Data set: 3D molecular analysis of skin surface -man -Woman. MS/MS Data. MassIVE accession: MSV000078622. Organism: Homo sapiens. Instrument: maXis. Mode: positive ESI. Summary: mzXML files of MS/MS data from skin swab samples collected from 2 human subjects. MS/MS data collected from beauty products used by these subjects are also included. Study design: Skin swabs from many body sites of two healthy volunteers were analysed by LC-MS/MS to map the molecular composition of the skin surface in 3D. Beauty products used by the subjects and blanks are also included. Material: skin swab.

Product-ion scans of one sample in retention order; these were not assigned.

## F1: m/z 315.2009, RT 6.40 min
|m/z|Relative intensity|
|---|---|
|173.001|8568|
|209.068|6938|
|220.930|7342|
|266.971|8568|
|286.011|6120|
|313.148|7548|
|313.210|10000|

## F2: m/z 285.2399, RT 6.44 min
|m/z|Relative intensity|
|---|---|
|98.988|6130|
|165.804|10000|
|209.189|6290|
|212.010|5808|
|219.062|6130|
|227.209|6612|
|245.195|6130|
|265.274|6130|
|283.121|5645|
|283.184|6938|

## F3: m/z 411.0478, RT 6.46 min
|m/z|Relative intensity|
|---|---|
|236.964|6623|
|319.135|6905|
|321.964|9015|
|353.893|7046|
|365.871|7748|
|370.396|7325|
|371.161|7046|
|371.200|10000|
|372.159|7188|
|409.221|6905|

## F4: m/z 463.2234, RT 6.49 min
|m/z|Relative intensity|
|---|---|
|156.975|10000|
|193.083|9493|
|252.746|6270|
|271.018|7118|
|290.006|6782|
|302.940|6611|
|391.314|7289|
|402.917|6611|
|406.243|8308|
|445.336|7289|

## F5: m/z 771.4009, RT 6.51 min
|m/z|Relative intensity|
|---|---|
|199.096|9314|
|249.951|10000|
|323.207|9088|
|331.167|9314|
|359.026|10000|
|453.113|10000|
|481.257|9544|
|488.799|9770|
|565.993|9314|
|769.556|10000|

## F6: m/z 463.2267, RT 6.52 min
|m/z|Relative intensity|
|---|---|
|203.106|6432|
|280.992|10000|
|345.983|6074|
|376.976|6253|
|378.292|6965|
|393.861|7681|
|417.880|6611|
|435.879|6611|
|460.800|6965|
|461.112|6965|

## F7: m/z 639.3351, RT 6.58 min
|m/z|Relative intensity|
|---|---|
|79.088|9645|
|135.005|8217|
|199.092|8035|
|237.903|7857|
|271.153|8931|
|324.956|9290|
|507.264|10000|
|565.014|8571|
|567.310|8035|
|584.757|8753|

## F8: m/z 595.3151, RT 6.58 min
|m/z|Relative intensity|
|---|---|
|200.105|7654|
|243.127|7654|
|303.144|8906|
|353.269|7654|
|388.850|7497|
|404.865|7654|
|427.108|7031|
|511.054|7189|
|541.564|7189|
|593.164|10000|

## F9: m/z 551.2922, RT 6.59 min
|m/z|Relative intensity|
|---|---|
|134.022|4886|
|135.007|10000|
|202.117|4432|
|244.000|4092|
|287.145|4092|
|404.056|3862|
|433.838|3749|
|465.249|7384|
|529.486|4886|
|533.596|4773|

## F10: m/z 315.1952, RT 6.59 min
|m/z|Relative intensity|
|---|---|
|135.003|5307|
|159.991|6168|
|209.894|4442|
|231.062|5922|
|240.966|5430|
|273.066|6045|
|274.149|5553|
|282.087|5430|
|299.159|4939|
|313.265|10000|

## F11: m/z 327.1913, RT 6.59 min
|m/z|Relative intensity|
|---|---|
|139.154|3389|
|189.029|3718|
|267.267|4133|
|270.102|2893|
|279.919|2314|
|285.273|10000|
|286.282|4214|
|287.291|3635|
|304.747|1984|
|308.192|2314|

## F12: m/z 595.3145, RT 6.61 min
|m/z|Relative intensity|
|---|---|
|144.042|6002|
|156.982|7093|
|190.957|6548|
|267.121|6548|
|295.091|7454|
|307.152|10000|
|509.274|6728|
|526.304|7819|
|543.047|6548|
|595.309|6548|

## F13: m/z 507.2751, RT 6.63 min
|m/z|Relative intensity|
|---|---|
|134.091|10000|
|280.939|7406|
|341.997|8150|
|342.951|8334|
|357.019|8888|
|411.066|8150|
|421.223|8703|
|426.890|8519|
|439.122|8703|
|470.280|8703|

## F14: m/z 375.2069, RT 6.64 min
|m/z|Relative intensity|
|---|---|
|200.779|7600|
|203.906|8001|
|205.798|9003|
|250.115|8202|
|283.091|10000|
|292.856|8803|
|308.996|8402|
|316.241|9003|
|336.960|7199|
|373.124|7801|

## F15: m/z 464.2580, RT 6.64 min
|m/z|Relative intensity|
|---|---|
|122.987|9105|
|218.932|6070|
|254.985|8571|
|259.950|5533|
|292.730|5533|
|339.217|5892|
|374.994|5892|
|401.173|8032|
|419.175|10000|
|419.204|5356|

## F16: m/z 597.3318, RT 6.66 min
|m/z|Relative intensity|
|---|---|
|259.138|2974|
|291.156|2974|
|372.040|2634|
|375.268|2703|
|394.011|2568|
|449.064|3108|
|465.030|2905|
|533.729|3716|
|533.941|2634|
|595.379|10000|

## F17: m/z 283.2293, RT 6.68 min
|m/z|Relative intensity|
|---|---|
|115.896|8984|
|139.117|8135|
|143.107|6440|
|218.953|7964|
|223.101|10000|
|247.243|8813|
|265.141|8643|
|267.102|8477|
|267.196|8135|
|281.172|7798|

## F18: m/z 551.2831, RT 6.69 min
|m/z|Relative intensity|
|---|---|
|187.843|8461|
|189.045|6343|
|244.050|10000|
|271.294|9230|
|272.163|7883|
|390.952|8270|
|527.999|6539|
|538.993|8078|
|548.342|6730|
|548.379|6730|

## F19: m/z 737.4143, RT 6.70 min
|m/z|Relative intensity|
|---|---|
|310.959|7884|
|316.025|9807|
|343.217|9036|
|357.008|9036|
|410.317|7499|
|447.813|8843|
|467.209|10000|
|479.953|7499|
|637.224|8656|
|652.083|8463|

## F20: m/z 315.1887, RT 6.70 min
|m/z|Relative intensity|
|---|---|
|151.151|7854|
|171.140|6246|
|209.978|9108|
|230.757|8031|
|257.026|7677|
|257.144|9108|
|261.177|6785|
|308.256|10000|
|313.159|6604|
|313.211|6246|

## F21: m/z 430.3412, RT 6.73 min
|m/z|Relative intensity|
|---|---|
|161.975|2612|
|229.082|3284|
|311.295|10000|
|312.295|6118|
|317.017|2313|
|323.233|2910|
|335.934|3433|
|349.111|2612|
|367.709|2612|
|428.364|2910|

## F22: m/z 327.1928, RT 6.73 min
|m/z|Relative intensity|
|---|---|
|216.929|6451|
|263.171|5808|
|268.274|6290|
|269.909|6451|
|284.261|6938|
|285.278|10000|
|304.133|6612|
|312.153|5969|
|325.179|6129|
|325.319|5647|

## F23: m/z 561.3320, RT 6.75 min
|m/z|Relative intensity|
|---|---|
|270.979|6874|
|288.926|6874|
|313.980|6091|
|441.435|7343|
|463.136|6561|
|463.273|8435|
|479.883|7657|
|507.712|10000|
|541.171|7965|
|559.216|7965|

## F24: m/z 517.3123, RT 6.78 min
|m/z|Relative intensity|
|---|---|
|129.074|8296|
|135.007|6383|
|158.021|9144|
|215.107|9358|
|247.018|6807|
|449.225|8930|
|451.962|10000|
|455.930|8724|
|473.327|7021|
|481.043|8082|

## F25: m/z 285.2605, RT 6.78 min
|m/z|Relative intensity|
|---|---|
|85.012|6032|
|156.890|7582|
|184.958|7757|
|201.934|7238|
|217.108|6550|
|227.209|9133|
|244.043|7582|
|267.238|6206|
|283.144|10000|
|283.255|7926|

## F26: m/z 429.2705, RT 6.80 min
|m/z|Relative intensity|
|---|---|
|168.940|10000|
|242.166|9311|
|294.937|8963|
|304.883|4655|
|318.854|5860|
|344.818|6034|
|348.929|5345|
|356.222|7584|
|369.106|5000|
|375.349|6205|

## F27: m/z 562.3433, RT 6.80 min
|m/z|Relative intensity|
|---|---|
|201.216|7410|
|269.870|5187|
|315.003|8147|
|384.893|7040|
|386.933|6853|
|429.117|9634|
|447.935|7597|
|485.764|8337|
|505.750|10000|
|560.293|7597|

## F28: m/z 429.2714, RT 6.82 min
|m/z|Relative intensity|
|---|---|
|114.964|8003|
|199.034|7834|
|292.932|8335|
|312.297|8503|
|319.032|8003|
|325.968|10000|
|335.169|7166|
|407.182|7002|
|427.293|8167|
|427.351|8003|

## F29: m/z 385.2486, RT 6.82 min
|m/z|Relative intensity|
|---|---|
|135.001|4847|
|170.152|8028|
|186.061|5605|
|187.059|5605|
|271.235|10000|
|293.896|9238|
|322.972|6516|
|325.976|6819|
|327.191|5000|
|358.973|7121|

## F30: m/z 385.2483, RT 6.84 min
|m/z|Relative intensity|
|---|---|
|204.914|6719|
|222.201|7702|
|226.233|8688|
|252.310|8028|
|282.980|8847|
|300.976|6719|
|326.173|6556|
|369.451|7868|
|383.228|10000|
|383.334|6556|
